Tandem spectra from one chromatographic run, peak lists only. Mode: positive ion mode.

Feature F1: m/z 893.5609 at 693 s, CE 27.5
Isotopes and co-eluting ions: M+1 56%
Strong (over 30%): 86.0967 / 91.9506 / 146.9821 / 625.5187 / 749.5118 / 808.5809. Medium (10 to 30%): 603.5331 / 685.2838 / 710.5679. Weak (up to 10%): 170.8939 / 218.9979 / 257.0707 / 295.0469 / 368.4422 / 741.8647.

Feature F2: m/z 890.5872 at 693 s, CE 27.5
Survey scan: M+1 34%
Strong (over 30%): 86.0966 / 91.9495 / 146.9822 / 603.5351 / 625.5187 / 749.5071. Medium (10 to 30%): 84.1100 / 154.1693 / 649.5174 / 756.4454 / 808.5850.

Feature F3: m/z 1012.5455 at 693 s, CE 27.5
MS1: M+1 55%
Strong (over 30%): 91.9516 / 146.9820 / 625.5174 / 749.5134 / 808.5841. Medium (10 to 30%): 86.0969 / 138.9597 / 512.3718 / 652.4125.

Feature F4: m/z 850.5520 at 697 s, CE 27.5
Strong (over 30%): 184.0741. Medium (10 to 30%): 86.0968 / 91.9515 / 146.9822 / 185.0774 / 599.5006. Weak (up to 10%): 109.0080 / 162.9565 / 186.0796 / 319.0984 / 343.2248 / 577.5218 / 723.4906.

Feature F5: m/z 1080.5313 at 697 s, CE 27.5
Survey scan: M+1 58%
Strong (over 30%): 91.9478 / 91.9539 / 146.9822 / 340.7730 / 552.0263 / 625.5127 / 749.5018 / 1045.9850. Medium (10 to 30%): 78.0836 / 88.8802 / 137.9560 / 141.9282 / 185.8592 / 475.1014 / 526.7787 / 819.4031.

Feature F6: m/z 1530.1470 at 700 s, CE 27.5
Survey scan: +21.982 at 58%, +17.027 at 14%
Strong (over 30%): 184.0739. Weak (up to 10%): 153.6601 / 155.8826 / 174.6976 / 198.7329 / 254.9323 / 670.6012 / 786.5975.

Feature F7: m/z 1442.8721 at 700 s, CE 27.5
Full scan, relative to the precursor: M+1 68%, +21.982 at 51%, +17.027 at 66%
Strong (over 30%): 138.0560 / 186.0762 / 204.0878 / 250.2548 / 264.2679 / 588.6347. Medium (10 to 30%): 119.8521 / 146.9824 / 416.0908 / 889.8997.

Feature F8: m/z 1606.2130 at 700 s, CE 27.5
Strong (over 30%): 184.0738. Medium (10 to 30%): 146.9820 / 340.5496 / 377.0834 / 384.2162 / 415.9218 / 622.2056 / 632.1846 / 779.2306. Weak (up to 10%): 111.8939 / 119.1408.

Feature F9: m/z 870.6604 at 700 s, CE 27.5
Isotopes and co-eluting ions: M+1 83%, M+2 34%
Strong (over 30%): 184.0739. Medium (10 to 30%): 86.0967 / 91.9534. Weak (up to 10%): 146.9824 / 154.8974 / 456.1206 / 480.3579 / 514.4713 / 687.5353.

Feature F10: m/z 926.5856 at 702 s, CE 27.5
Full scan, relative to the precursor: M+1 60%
Strong (over 30%): 146.9821 / 675.5342 / 799.5272. Medium (10 to 30%): 86.0967 / 653.5519 / 858.6013. Weak (up to 10%): 67.0546 / 71.0856 / 75.0591 / 81.0703 / 91.9508 / 132.9810 / 356.2843 / 515.2552 / 675.6343 / 784.9329 / 799.3856.

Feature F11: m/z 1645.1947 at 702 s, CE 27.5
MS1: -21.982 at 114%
Strong (over 30%): 146.9821 / 625.5195 / 651.5303 / 675.5349 / 676.5389 / 749.5120 / 799.5237. Medium (10 to 30%): 184.0739 / 603.5364 / 626.5188 / 800.5333 / 808.5874 / 809.5890 / 858.5881. Weak (up to 10%): 198.0899 / 322.1170 / 334.5281 / 529.9791 / 629.5497 / 649.5212 / 653.5514 / 654.5540 / 775.5328 / 834.6028 / 859.6138 / 966.3262 / 1058.9373 / 1504.5421.

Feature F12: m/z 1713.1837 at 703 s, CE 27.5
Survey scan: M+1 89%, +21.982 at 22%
Strong (over 30%): 146.9817 / 625.5231 / 651.5365 / 675.5291 / 676.5370 / 799.5247 / 834.6045 / 858.6020 / 1292.9536. Medium (10 to 30%): 123.9983 / 125.6926 / 126.3248 / 136.6855 / 156.9250 / 170.4152 / 191.5430 / 197.2902 / 212.3565 / 232.6592 / 285.6559 / 417.8119 / 603.6853 / 675.4351 / 808.5899 / 855.5476 / 1622.9818.

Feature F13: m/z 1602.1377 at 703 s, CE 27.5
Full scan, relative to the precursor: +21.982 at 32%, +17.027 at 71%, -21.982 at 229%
Strong (over 30%): 184.0740 / 675.5354. Medium (10 to 30%): 146.9817 / 185.0767 / 249.7511 / 651.5311 / 652.5353 / 799.5290 / 858.6065 / 1302.8597 / 1428.3237. Weak (up to 10%): 169.7189 / 194.2213 / 337.2009.

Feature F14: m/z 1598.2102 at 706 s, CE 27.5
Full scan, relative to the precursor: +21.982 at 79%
Strong (over 30%): 184.0740. Weak (up to 10%): 124.9998 / 146.9815 / 184.0978 / 185.0766 / 198.0886 / 368.2177 / 786.6109 / 812.6210 / 874.3786.

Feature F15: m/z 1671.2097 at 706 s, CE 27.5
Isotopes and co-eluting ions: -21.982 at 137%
Strong (over 30%): 146.9823 / 651.5349 / 652.5385 / 675.5344 / 676.5375 / 775.5252 / 799.5270. Medium (10 to 30%): 198.0894 / 629.5534 / 653.5504 / 776.5294 / 800.5304 / 834.6031 / 835.6047 / 858.5987 / 859.6055. Weak (up to 10%): 184.0739 / 273.4461 / 294.7900 / 491.2532 / 515.2562 / 630.5587 / 654.5597 / 667.6929 / 671.1770 / 677.5455 / 764.6216 / 836.6089.

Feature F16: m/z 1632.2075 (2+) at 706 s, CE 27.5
Strong (over 30%): 591.5406 / 613.5201 / 651.5373 / 675.5368 / 696.3784 / 737.5229 / 775.5245 / 796.5891 / 799.5253 / 834.6016 / 858.6080 / 997.0219 / 2480.4375 / 3083.2810. Medium (10 to 30%): 275.7876 / 553.7997 / 652.5372 / 834.2230 / 954.1080.

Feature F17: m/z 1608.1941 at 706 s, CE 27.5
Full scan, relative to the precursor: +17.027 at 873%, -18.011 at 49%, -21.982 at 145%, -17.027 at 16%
Strong (over 30%): 146.9823 / 184.0738 / 613.5225 / 651.5374. Medium (10 to 30%): 403.1697 / 582.9388 / 603.2906 / 629.5545 / 737.5238 / 775.5333 / 796.5928 / 834.5986 / 837.0462 / 866.2955. Weak (up to 10%): 137.4441 / 145.1600 / 146.9915 / 188.4309 / 206.4949 / 257.4080 / 277.8557 / 298.8556.

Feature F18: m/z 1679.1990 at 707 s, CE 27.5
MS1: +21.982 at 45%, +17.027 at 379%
Strong (over 30%): 146.9819 / 184.0734 / 651.5352 / 652.5411 / 675.5330. Medium (10 to 30%): 139.1364 / 149.3654 / 154.5857 / 182.6147 / 318.5322 / 320.4224 / 455.3382 / 509.4966 / 730.1600 / 775.5237 / 890.5737.

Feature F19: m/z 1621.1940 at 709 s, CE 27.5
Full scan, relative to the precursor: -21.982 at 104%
Strong (over 30%): 146.9822 / 184.0737 / 625.5154 / 651.5352 / 652.5390 / 749.5126 / 775.5282 / 808.5862 / 834.6048 / 835.6070. Medium (10 to 30%): 332.3741 / 507.4126 / 530.3972 / 560.6497 / 603.5363 / 626.5239 / 629.5540 / 675.5375 / 681.3924 / 750.5125 / 758.9055 / 776.5267 / 809.5833 / 953.3029 / 1090.5609. Weak (up to 10%): 169.2250 / 175.7429 / 262.5289.

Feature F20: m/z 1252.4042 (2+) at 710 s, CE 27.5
Strong (over 30%): 651.5343 / 675.5342 / 775.5258 / 799.5254 / 834.6025. Medium (10 to 30%): 629.5491 / 652.5400 / 676.5337 / 776.5364 / 800.5359 / 835.5994 / 858.6027 / 859.6061. Weak (up to 10%): 183.7488 / 198.0896 / 203.9960 / 231.5602 / 321.8494 / 511.4087 / 653.5471 / 654.5762 / 1028.8375.

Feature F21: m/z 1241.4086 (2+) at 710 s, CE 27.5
Strong (over 30%): 651.5344 / 652.5394 / 775.5286 / 776.5285 / 834.5992 / 835.6019. Medium (10 to 30%): 184.0733 / 629.5568 / 630.5599. Weak (up to 10%): 198.0892 / 254.6014 / 263.2083 / 274.6409 / 373.4804 / 382.2300 / 399.6411 / 491.2638 / 575.2682 / 651.6379 / 653.5431 / 675.5336 / 676.5387 / 734.7254 / 836.6093.

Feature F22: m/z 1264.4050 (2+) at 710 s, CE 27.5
Strong (over 30%): 651.5341 / 675.5345 / 799.5242 / 858.5994. Medium (10 to 30%): 652.5358 / 676.5390 / 775.5273 / 800.5308 / 834.5984 / 835.6043 / 859.6063. Weak (up to 10%): 243.4557 / 262.4770 / 327.0515 / 328.4077 / 343.8312 / 388.1010 / 458.9872 / 507.6361 / 629.5538 / 653.5488 / 757.8328 / 1116.1393.

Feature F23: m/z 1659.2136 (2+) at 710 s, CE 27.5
Strong (over 30%): 651.5324 / 652.5406 / 675.5302 / 676.5333 / 775.5320 / 834.6002 / 835.6138 / 858.5970. Medium (10 to 30%): 629.5505 / 776.5369 / 799.5275 / 800.5287 / 859.6041 / 1330.5839 / 1456.7648 / 2675.3323. Weak (up to 10%): 332.3098 / 342.3337.

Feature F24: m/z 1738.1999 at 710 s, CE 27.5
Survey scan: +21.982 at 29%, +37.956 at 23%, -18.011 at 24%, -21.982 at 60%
Strong (over 30%): 146.9823 / 651.5363 / 652.5406 / 675.5361 / 676.5409 / 775.5240 / 776.5349 / 799.5311 / 834.6079. Medium (10 to 30%): 154.4577 / 174.9326 / 198.0898 / 337.5147 / 372.8668 / 458.7278 / 800.5286 / 859.6013 / 1705.3182 / 1732.0009. Weak (up to 10%): 134.9132 / 145.0914 / 162.3187.

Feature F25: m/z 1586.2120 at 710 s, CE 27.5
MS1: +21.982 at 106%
Strong (over 30%): 184.0740. Weak (up to 10%): 185.8398 / 198.0877 / 263.6295 / 339.8320 / 352.4415 / 651.5354 / 928.7046.

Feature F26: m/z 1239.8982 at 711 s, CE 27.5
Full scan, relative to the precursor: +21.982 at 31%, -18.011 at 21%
Strong (over 30%): 91.9530 / 146.9823 / 651.5345 / 675.5328. Medium (10 to 30%): 86.0969 / 500.3370 / 625.5197 / 649.5139 / 652.5215 / 676.5311 / 775.5261 / 799.5310 / 834.5901. Weak (up to 10%): 85.9450 / 138.8377 / 159.8562 / 210.0714 / 247.9155 / 271.0012 / 762.3065 / 1002.9813.

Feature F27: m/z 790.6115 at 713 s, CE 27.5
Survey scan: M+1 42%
Strong (over 30%): 184.0740. Weak (up to 10%): 86.0968 / 91.9485 / 91.9543 / 125.0002 / 185.0771 / 186.0789.

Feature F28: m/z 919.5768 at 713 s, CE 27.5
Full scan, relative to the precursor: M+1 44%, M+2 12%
Strong (over 30%): 86.0968 / 91.9520 / 146.9823 / 651.5349 / 775.5200 / 834.5916. Medium (10 to 30%): 447.1713 / 629.5505 / 649.4542 / 660.8468. Weak (up to 10%): 193.1502 / 223.8711.

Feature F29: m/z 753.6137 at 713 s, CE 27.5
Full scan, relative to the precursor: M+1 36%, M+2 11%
Strong (over 30%): 184.0740. Weak (up to 10%): 73.9554 / 91.9478 / 91.9542 / 136.9149 / 257.0712 / 324.3277.

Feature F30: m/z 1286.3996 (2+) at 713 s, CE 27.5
Strong (over 30%): 651.5341 / 675.5347 / 775.5305 / 799.5317 / 834.6001 / 858.6088. Medium (10 to 30%): 190.1730 / 199.8813 / 208.4251 / 224.5013 / 245.4548 / 552.0569 / 652.5373 / 795.8593 / 1462.6920.

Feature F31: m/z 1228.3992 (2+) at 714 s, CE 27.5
Strong (over 30%): 625.5222 / 651.5367 / 652.5408 / 775.5276 / 776.5366 / 834.6071. Medium (10 to 30%): 276.7047 / 300.2342 / 493.7986 / 514.6581 / 749.4938 / 808.5840 / 835.6089 / 1283.7031.

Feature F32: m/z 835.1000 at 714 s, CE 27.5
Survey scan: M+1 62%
Strong (over 30%): 86.0967 / 146.9822 / 651.5345. Medium (10 to 30%): 629.5509 / 775.5241. Weak (up to 10%): 71.0732 / 71.0858 / 81.0703 / 83.0858 / 85.0286 / 85.1016 / 91.9502 / 92.9461 / 93.0699 / 95.0857 / 97.1017 / 107.0858 / 109.1018 / 121.1015 / 184.0743 / 193.9302 / 347.1806 / 469.2667 / 483.5210 / 491.2548 / 604.9142 / 652.5325.

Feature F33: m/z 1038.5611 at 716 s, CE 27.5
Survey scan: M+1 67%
Strong (over 30%): 91.9535 / 146.9825 / 651.5352 / 775.5217 / 834.5947. Medium (10 to 30%): 86.0968 / 112.9564 / 148.8501 / 256.1237 / 305.1476 / 344.0823 / 629.5494 / 638.0098 / 970.8878.

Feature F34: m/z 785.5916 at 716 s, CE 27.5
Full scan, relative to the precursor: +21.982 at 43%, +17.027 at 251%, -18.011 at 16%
Strong (over 30%): 184.0740. Weak (up to 10%): 57.0153 / 60.0813 / 65.0119 / 86.0968 / 91.9541 / 185.0779 / 192.8586 / 383.1744 / 416.3975 / 756.7947.

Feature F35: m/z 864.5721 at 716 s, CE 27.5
Strong (over 30%): 184.0740. Medium (10 to 30%): 146.9822 / 613.5159. Weak (up to 10%): 86.0968 / 91.9502 / 185.0788 / 468.0657 / 591.5349 / 737.5073 / 796.5886.

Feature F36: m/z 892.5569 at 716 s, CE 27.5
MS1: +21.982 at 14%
Strong (over 30%): 86.0968 / 91.9480 / 91.9546 / 146.9824 / 651.5347 / 775.5274. Medium (10 to 30%): 96.8772 / 135.8740 / 243.3008 / 629.5435 / 651.3624 / 689.5013 / 817.0175 / 834.6006.

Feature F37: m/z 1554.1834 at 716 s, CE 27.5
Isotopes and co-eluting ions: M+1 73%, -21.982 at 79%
Strong (over 30%): 146.9816 / 388.8064 / 651.5352 / 683.5040 / 695.1729 / 742.5729 / 834.5956 / 1027.3076 / 1435.2819. Medium (10 to 30%): 108.1347 / 158.1910.

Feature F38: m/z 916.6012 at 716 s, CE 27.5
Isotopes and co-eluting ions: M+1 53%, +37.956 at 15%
Strong (over 30%): 86.0968 / 91.9532 / 146.9821 / 651.5345 / 675.5343. Medium (10 to 30%): 203.7646 / 436.6688 / 530.3454 / 591.4085 / 775.5222 / 799.5206 / 834.6014. Weak (up to 10%): 64.0493 / 83.0513.

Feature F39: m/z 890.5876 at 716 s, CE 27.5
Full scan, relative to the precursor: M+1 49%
Strong (over 30%): 91.9520 / 146.9822 / 639.5336 / 763.5246. Medium (10 to 30%): 69.9885 / 86.0967 / 90.0684 / 159.0421 / 178.8046 / 231.2377 / 338.8015 / 438.1786 / 617.5486 / 822.5970.

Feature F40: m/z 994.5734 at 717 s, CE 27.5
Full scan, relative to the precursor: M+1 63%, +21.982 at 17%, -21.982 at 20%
Strong (over 30%): 91.9490 / 146.9825 / 675.5310. Medium (10 to 30%): 86.0966 / 91.9552 / 112.1450 / 163.0683 / 192.1227 / 302.3304 / 360.7026 / 546.0752 / 799.5250 / 834.3087 / 858.5927.

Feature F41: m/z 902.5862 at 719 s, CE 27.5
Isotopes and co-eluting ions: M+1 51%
Strong (over 30%): 146.9822 / 651.5342 / 775.5272. Medium (10 to 30%): 86.0967 / 629.5518 / 834.6005. Weak (up to 10%): 67.0546 / 71.0733 / 71.0858 / 81.0702 / 85.1016 / 91.9519 / 95.0858 / 134.9607 / 135.1180 / 161.1334 / 164.9934 / 188.0094 / 267.2732 / 273.8449 / 341.3054 / 468.1039 / 491.2547 / 501.4206 / 629.4573.

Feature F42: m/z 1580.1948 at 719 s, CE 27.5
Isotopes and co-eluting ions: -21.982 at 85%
Strong (over 30%): 146.9819 / 173.1816 / 181.1485 / 188.1452 / 651.5387 / 652.8870 / 709.5195 / 768.5802 / 775.5255 / 995.0462 / 1242.0521 / 1362.3589 / 1408.1711. Medium (10 to 30%): 117.8861 / 160.5189.

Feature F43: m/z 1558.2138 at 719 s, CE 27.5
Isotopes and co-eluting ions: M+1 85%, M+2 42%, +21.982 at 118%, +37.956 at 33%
Strong (over 30%): 184.0740. Medium (10 to 30%): 891.0134. Weak (up to 10%): 143.3372 / 179.7661 / 256.1078 / 328.1147 / 351.1541 / 440.3437 / 527.1536 / 544.7947.

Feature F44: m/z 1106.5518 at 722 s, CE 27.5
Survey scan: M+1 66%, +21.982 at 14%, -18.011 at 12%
Strong (over 30%): 86.0968 / 91.9501 / 146.9826 / 651.5325 / 775.5212 / 834.5900 / 1023.4586. Medium (10 to 30%): 659.1030 / 1017.9768 / 1031.0022 / 1033.1208.

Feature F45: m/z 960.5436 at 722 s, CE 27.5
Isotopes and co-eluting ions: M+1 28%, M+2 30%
Strong (over 30%): 91.9524 / 146.9826 / 165.9933 / 309.2794 / 372.8842 / 527.4442 / 651.5341 / 722.5005 / 775.5192.

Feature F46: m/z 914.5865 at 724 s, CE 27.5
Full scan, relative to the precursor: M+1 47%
Strong (over 30%): 86.0966 / 146.9824 / 663.5348. Medium (10 to 30%): 91.9511 / 184.0746 / 787.5311 / 846.5948. Weak (up to 10%): 83.9569 / 224.2329 / 355.3223 / 641.5479.

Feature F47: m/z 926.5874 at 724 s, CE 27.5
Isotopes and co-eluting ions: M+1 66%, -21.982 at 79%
Strong (over 30%): 146.9817 / 675.5355 / 799.5359. Medium (10 to 30%): 86.0966 / 91.9506 / 653.5536 / 858.5986. Weak (up to 10%): 75.0590 / 132.8254 / 628.0974 / 779.5035.

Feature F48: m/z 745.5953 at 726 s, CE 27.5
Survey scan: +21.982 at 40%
Strong (over 30%): 184.0741. Medium (10 to 30%): 91.9496 / 185.0780. Weak (up to 10%): 56.9423 / 81.9116 / 86.0969 / 201.0122 / 291.1942 / 319.3690 / 394.0074 / 417.7472 / 467.7413.

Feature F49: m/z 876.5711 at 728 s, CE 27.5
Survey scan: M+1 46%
Strong (over 30%): 86.0967 / 91.9513 / 146.9824 / 625.5187 / 749.5129. Medium (10 to 30%): 603.5342 / 808.5836. Weak (up to 10%): 276.9171 / 334.3644 / 450.2386 / 495.9695 / 704.3094.

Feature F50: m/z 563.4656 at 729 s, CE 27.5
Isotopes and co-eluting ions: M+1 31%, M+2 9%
Strong (over 30%): 91.9541 / 563.4664. Medium (10 to 30%): 91.9482 / 117.1010 / 443.6508.

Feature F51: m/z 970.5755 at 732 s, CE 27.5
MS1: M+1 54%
Strong (over 30%): 86.0967 / 91.9489 / 91.9550 / 146.9823 / 651.5302 / 775.5228. Medium (10 to 30%): 78.9088 / 91.8949 / 247.8220 / 317.3218 / 383.8857 / 420.2172 / 525.9456 / 820.0370 / 834.5897.

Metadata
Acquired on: Thermo Q Exactive Orbitrap
This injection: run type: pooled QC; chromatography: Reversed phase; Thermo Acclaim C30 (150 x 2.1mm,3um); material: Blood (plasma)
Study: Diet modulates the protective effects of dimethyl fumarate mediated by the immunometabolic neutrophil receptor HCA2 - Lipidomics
